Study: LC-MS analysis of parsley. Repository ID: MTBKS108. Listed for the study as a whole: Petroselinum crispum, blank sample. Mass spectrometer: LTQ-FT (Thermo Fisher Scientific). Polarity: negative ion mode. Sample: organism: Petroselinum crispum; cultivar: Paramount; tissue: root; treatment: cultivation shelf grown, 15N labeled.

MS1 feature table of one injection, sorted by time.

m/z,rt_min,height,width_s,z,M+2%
491.2135,46.78,1.5e4,21,-,-
779.2171,46.78,1.5e4,22,1,-
389.0879,46.78,1.2e4,26,-,-
463.2551,46.81,6.1e4,13,1,-
563.1985,46.81,2.2e4,13,1,-
379.0671,46.81,1.3e4,17,-,-
593.2815,46.84,1.7e4,15,1,-
883.3034,46.87,3.5e4,46,1,12
511.0554,46.87,2.2e4,15,-,-
181.0716,46.87,1.6e4,79,-,-
577.2870,46.90,4.8e4,18,1,-
489.1979,46.90,3.0e4,17,1,-
719.2192,46.90,2.9e4,37,1,-
673.2140,46.90,2.8e4,37,-,-
1029.2184,46.90,1.4e4,10,1,-
717.1288,46.93,1.2e4,21,1,-
1337.3819,46.96,2.6e4,13,1,29
931.2157,46.96,2.0e4,15,-,-
649.1192,46.96,1.9e4,23,1,22
735.2143,46.96,1.8e4,17,1,-
614.1906,46.96,1.8e4,13,-,-
690.9629,46.96,1.6e4,16,-,-
552.7730,46.96,1.4e4,16,-,-
789.6702,46.96,1.2e4,14,-,-
1381.8905,46.96,1.2e4,16,-,-
1105.5249,46.96,1.1e4,16,-,-
1299.7948,47.00,4.9e4,13,1,-
545.1306,47.00,4.8e4,17,1,-
1213.2922,47.00,4.5e4,21,1,23
129.8305,47.00,2.0e4,17,-,-
1099.3180,47.00,1.5e4,13,-,-
647.1824,47.04,3.5e4,18,1,23
573.1831,47.04,3.2e4,21,1,-
1083.3227,47.04,1.6e4,11,1,-
748.0585,47.04,1.5e4,19,-,-
1105.3059,47.04,1.5e4,19,-,-
593.1879,47.08,5.4e4,16,1,-
1099.2232,47.08,2.7e4,13,1,-
749.0662,47.08,2.6e4,21,-,-
561.2557,47.08,1.2e4,13,-,-
1107.2855,47.12,3.7e4,16,1,18
507.0816,47.12,2.0e4,29,-,-
877.2773,47.15,4.1e4,13,1,-
701.2085,47.15,1.8e4,20,-,-
1065.3113,47.15,1.7e4,17,1,-
571.2186,47.15,1.7e4,18,1,-
759.2504,47.15,1.2e4,15,1,-
491.1559,47.15,1.2e4,11,-,-
459.1508,47.19,3.0e4,15,1,-
801.2616,47.19,2.9e4,13,1,-
981.3055,47.19,2.8e4,13,1,17
413.1452,47.19,2.1e4,17,1,-
669.2035,47.19,1.9e4,15,1,-
715.2091,47.19,1.6e4,15,1,-
789.2609,47.19,1.4e4,11,-,-
529.0296,47.19,1.3e4,27,-,-
505.2293,47.22,5.0e4,13,1,-
529.1387,47.22,1.8e4,17,1,-
769.2564,47.22,1.3e4,13,-,-
733.2347,47.22,1.2e4,27,1,-
415.1609,47.26,2.6e4,17,-,-
371.1710,47.26,1.6e4,15,-,-
545.1880,47.26,1.3e4,19,-,-
745.2200,47.26,1.3e4,13,1,-
417.1767,47.29,4.5e4,15,1,-
614.2215,47.29,1.3e4,24,-,-
847.2673,47.33,3.6e4,14,1,-
659.2554,47.33,1.8e4,16,1,-
181.0714,47.33,1.7e4,152,-,-
1103.3994,47.33,1.2e4,14,1,-
1119.3366,47.37,3.1e4,14,1,19
756.1725,47.37,2.2e4,14,2,-
614.2034,47.37,1.4e4,29,-,-
495.0913,47.37,1.4e4,16,-,-
1159.3329,47.40,5.3e4,12,1,22
1082.2516,47.40,4.9e4,24,1,-
561.1380,47.40,3.5e4,16,1,-
477.1040,47.40,3.4e4,16,1,-
494.0941,47.40,3.3e4,18,-,-
831.2720,47.40,3.2e4,27,1,-
565.1200,47.40,2.0e4,14,1,-
909.2110,47.40,1.7e4,12,1,-
647.1507,47.40,1.7e4,10,2,-
857.2650,47.40,1.5e4,18,1,-
491.2135,47.40,1.4e4,20,-,-
1041.3263,47.43,5.5e4,14,1,20
565.1717,47.43,4.0e4,14,1,-
923.2987,47.43,2.8e4,27,1,-
875.2885,47.43,2.3e4,22,-,-
523.1097,47.43,1.2e4,16,-,-
899.3203,47.49,3.3e4,11,1,-
904.3458,47.49,1.7e4,9,-,-
629.1725,47.53,4.9e4,14,1,-
575.2715,47.53,3.4e4,13,1,-
733.1985,47.53,2.2e4,16,1,23
540.1199,47.53,2.0e4,20,-,-
743.2559,47.53,1.9e4,12,-,-
1195.4480,47.53,1.5e4,10,-,-
909.3198,47.56,5.4e4,16,1,-
865.1948,47.56,3.9e4,16,2,-
1213.2914,47.56,1.9e4,23,1,-
627.1560,47.56,1.9e4,15,-,-
635.1621,47.56,1.3e4,20,-,-
935.4357,47.59,2.8e4,10,-,-
1083.3491,47.59,2.3e4,13,-,-
1081.3570,47.59,1.6e4,18,1,-
690.9735,47.59,1.5e4,12,-,-
1017.2522,47.59,1.2e4,8,2,-
631.1129,47.62,2.6e4,20,1,-
1190.2724,47.62,2.2e4,16,2,-
606.1419,47.62,2.1e4,13,-,-
690.9854,47.62,1.9e4,33,-,-
1329.3031,47.62,1.6e4,11,-,-
993.2622,47.62,1.4e4,14,2,-
789.6957,47.62,1.3e4,26,-,-
647.2927,47.62,1.2e4,12,-,-
467.2066,47.62,1.2e4,13,-,-
814.3066,47.62,1.2e4,14,-,-
1034.2944,47.67,3.0e4,12,2,-
419.1924,47.67,2.3e4,12,-,-
749.0663,47.67,2.3e4,19,-,-
883.2531,47.67,2.1e4,12,2,-
1256.7984,47.67,1.5e4,20,-,-
373.1867,47.67,1.4e4,14,-,-
779.2296,47.67,1.3e4,21,2,-
1023.3352,47.71,2.5e4,12,1,-
971.1952,47.71,1.9e4,20,1,-
822.7328,47.71,1.8e4,10,-,-
421.0811,47.71,1.7e4,24,-,-
627.1467,47.71,1.7e4,10,-,-
651.1299,47.71,1.6e4,30,-,-
1419.4525,47.71,1.6e4,12,-,-
599.2138,47.71,1.4e4,19,-,-
1359.3692,47.71,1.4e4,22,-,-
545.1306,47.71,1.3e4,13,-,-
577.2872,47.71,1.2e4,23,-,-
1065.3119,47.76,4.1e4,15,1,-
931.2164,47.76,2.9e4,19,2,-
1020.7498,47.76,2.3e4,13,-,-
1255.3051,47.76,2.3e4,33,-,-
1345.3218,47.76,2.1e4,18,2,-
181.0719,47.76,1.8e4,48,-,-
1338.3826,47.76,1.4e4,14,-,-
557.1303,47.76,1.2e4,17,-,-
1104.3060,47.80,3.8e4,15,2,-
1326.2454,47.80,2.8e4,12,1,-
1001.1737,47.80,2.8e4,18,2,-
712.1367,47.80,2.7e4,58,-,-
1071.2320,47.80,2.2e4,19,-,-
1293.2520,47.80,2.2e4,10,-,-
615.2293,47.80,1.8e4,21,-,-
129.8305,47.84,4.3e4,12,-,-
831.2211,47.84,4.2e4,50,-,-
783.1625,47.84,3.8e4,28,1,-
1105.3110,47.84,3.6e4,15,-,-
1115.2908,47.84,3.3e4,12,-,-
517.3487,47.84,2.7e4,38,-,-
1299.7020,47.84,2.3e4,13,-,-
1326.7503,47.84,1.9e4,18,2,-
649.0784,47.84,1.3e4,37,-,-
841.1692,47.84,1.2e4,22,-,-
649.0612,47.84,1.2e4,37,-,-
613.6957,47.87,4.1e4,32,2,-
1348.9418,47.87,4.1e4,38,-,-
368.5217,47.87,2.8e4,18,-,-
516.2355,47.87,2.8e4,38,-,-
325.1667,47.87,2.2e4,20,-,-
685.1180,47.87,2.0e4,22,-,-
670.7178,47.87,1.6e4,35,-,-
448.5422,47.87,1.5e4,18,-,-
1124.1286,47.91,6.8e4,30,-,-
1122.3758,47.91,5.3e4,27,-,-
675.7552,47.91,4.6e4,40,-,-
1125.8874,47.91,4.5e4,27,-,-
839.1733,47.91,4.0e4,40,-,-
789.6731,47.91,3.9e4,18,-,-
1049.2371,47.91,3.6e4,17,-,-
1105.5316,47.91,3.2e4,24,-,-
450.5073,47.91,3.1e4,32,-,-
520.7173,47.91,3.1e4,32,-,-
519.5895,47.91,3.1e4,32,-,-
345.4870,47.91,3.0e4,30,-,-
649.0998,47.91,2.9e4,17,-,-
1301.2097,47.91,2.7e4,25,-,-
1129.4209,47.91,2.6e4,37,-,-
480.8155,47.91,2.5e4,35,-,-
502.5268,47.91,2.4e4,18,-,-
649.1800,47.91,2.0e4,40,-,-
957.1392,47.91,2.0e4,40,-,-
451.0714,47.91,1.7e4,27,-,-
649.2036,47.91,1.7e4,38,-,-
1129.2335,47.91,1.4e4,23,-,-
1120.6281,47.95,7.0e4,32,-,-
614.1899,47.95,6.3e4,15,-,-
846.0787,47.95,4.6e4,35,-,-
649.1092,47.95,4.3e4,24,-,-
483.0745,47.95,3.7e4,40,-,-
502.5189,47.95,3.4e4,40,-,-
841.1348,47.95,3.1e4,32,-,-
482.4269,47.95,2.9e4,45,-,-
